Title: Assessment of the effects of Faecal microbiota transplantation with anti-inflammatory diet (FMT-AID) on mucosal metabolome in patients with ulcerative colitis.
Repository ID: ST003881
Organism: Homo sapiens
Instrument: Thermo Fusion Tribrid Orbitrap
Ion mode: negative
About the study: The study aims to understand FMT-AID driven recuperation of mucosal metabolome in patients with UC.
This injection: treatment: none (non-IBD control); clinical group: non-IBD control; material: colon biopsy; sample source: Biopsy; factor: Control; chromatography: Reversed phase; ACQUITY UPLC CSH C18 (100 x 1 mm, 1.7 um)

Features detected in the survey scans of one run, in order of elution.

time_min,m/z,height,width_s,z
2.15,409.028,4.7e4,14,-
2.15,363.022,4.4e4,14,-
2.15,350.066,3.3e4,16,-
2.15,383.991,3.3e4,14,-
2.15,390.994,3.2e4,13,-
2.15,407.899,3.1e4,7,-
2.15,243.074,2.9e4,11,-
2.15,396.028,2.8e4,14,-
2.15,379.954,2.8e4,16,-
2.15,394.947,2.8e4,16,-
2.15,325.985,2.5e4,9,-
2.15,268.063,2.4e4,13,-
2.15,439.957,2.4e4,14,-
2.15,136.863,2.4e4,27,-
2.15,289.083,2.2e4,11,-
2.15,209.919,2.1e4,46,-
2.15,386.006,1.7e4,9,-
2.15,445.944,1.7e4,9,-
2.15,431.010,1.6e4,11,-
2.15,490.065,1.6e4,13,-
2.15,124.040,1.5e4,13,-
2.15,340.993,1.4e4,11,-
2.15,166.018,1.4e4,23,-
2.15,476.083,1.3e4,9,-
2.18,103.040,2.6e5,7,-
2.18,75.009,1.7e5,124,-
2.18,367.928,1.1e5,18,-
2.18,369.925,6.8e4,18,-
2.18,82.954,3.3e4,39,-
2.18,410.976,2.9e4,13,-
2.18,370.976,2.1e4,14,-
2.18,472.963,2.0e4,11,-
2.18,373.021,1.8e4,9,-
2.18,525.047,1.6e4,11,-
2.21,473.075,1.2e5,16,-
2.21,332.055,4.0e4,20,-
2.21,541.063,1.8e4,11,-
2.24,188.057,8.2e4,25,-
2.24,400.022,4.0e4,7,-
2.27,202.965,2.7e5,9,-
2.27,333.052,2.4e5,9,-
2.27,215.073,1.7e5,7,-
2.27,188.018,1.1e5,9,-
2.27,237.934,8.2e4,11,-
2.27,232.998,7.8e4,9,-
2.27,264.953,6.7e4,9,-
2.27,297.945,5.4e4,12,-
2.27,401.040,5.3e4,11,-
2.27,229.070,4.7e4,5,-
2.27,186.963,3.8e4,11,-
2.27,340.059,3.7e4,11,-
2.27,222.999,3.6e4,9,-
2.27,160.999,3.4e4,11,-
2.27,243.968,3.0e4,9,-
2.27,227.905,3.0e4,21,-
2.27,201.058,2.8e4,12,-
2.27,157.968,2.4e4,9,-
2.27,245.967,2.2e4,9,-
2.27,327.990,2.1e4,14,-
2.27,253.929,1.9e4,9,-
2.27,315.950,1.9e4,9,-
2.27,203.966,1.7e4,7,-
2.27,183.968,1.6e4,9,-
2.30,363.108,1.1e5,12,-
2.30,191.946,8.4e4,41,-
2.30,161.914,7.2e4,21,-
2.30,326.982,5.4e4,18,-
2.30,287.047,4.5e4,9,-
2.30,374.121,4.2e4,9,-
2.30,412.071,3.8e4,12,-
2.30,365.103,3.7e4,12,-
2.30,239.015,3.5e4,11,-
2.30,181.938,3.2e4,44,-
2.30,350.043,3.0e4,7,-
2.30,423.096,3.0e4,12,-
2.30,491.195,2.8e4,9,-
2.30,239.931,2.8e4,11,-
2.30,418.142,2.5e4,7,-
2.30,229.902,2.0e4,23,-
2.30,380.098,1.9e4,10,-
2.30,408.007,1.9e4,46,-
2.30,418.030,1.9e4,7,-
2.30,177.021,1.8e4,84,-
2.30,299.047,1.8e4,7,-
2.30,175.042,1.8e4,11,-
2.30,343.972,1.7e4,9,-
2.30,157.931,1.3e4,9,-
2.33,276.018,2.8e5,16,1
2.33,130.087,2.1e5,19,-
2.33,406.105,1.6e5,14,1
2.33,360.100,8.5e4,14,-
2.33,293.008,4.4e4,16,-
2.33,474.093,3.7e4,12,-
2.33,412.062,2.9e4,10,-
2.33,324.993,2.5e4,12,-
2.33,295.009,2.3e4,18,-
2.33,413.106,2.2e4,19,-
2.33,431.095,2.1e4,10,-
2.33,112.015,2.0e4,123,-
2.33,248.922,2.0e4,35,-
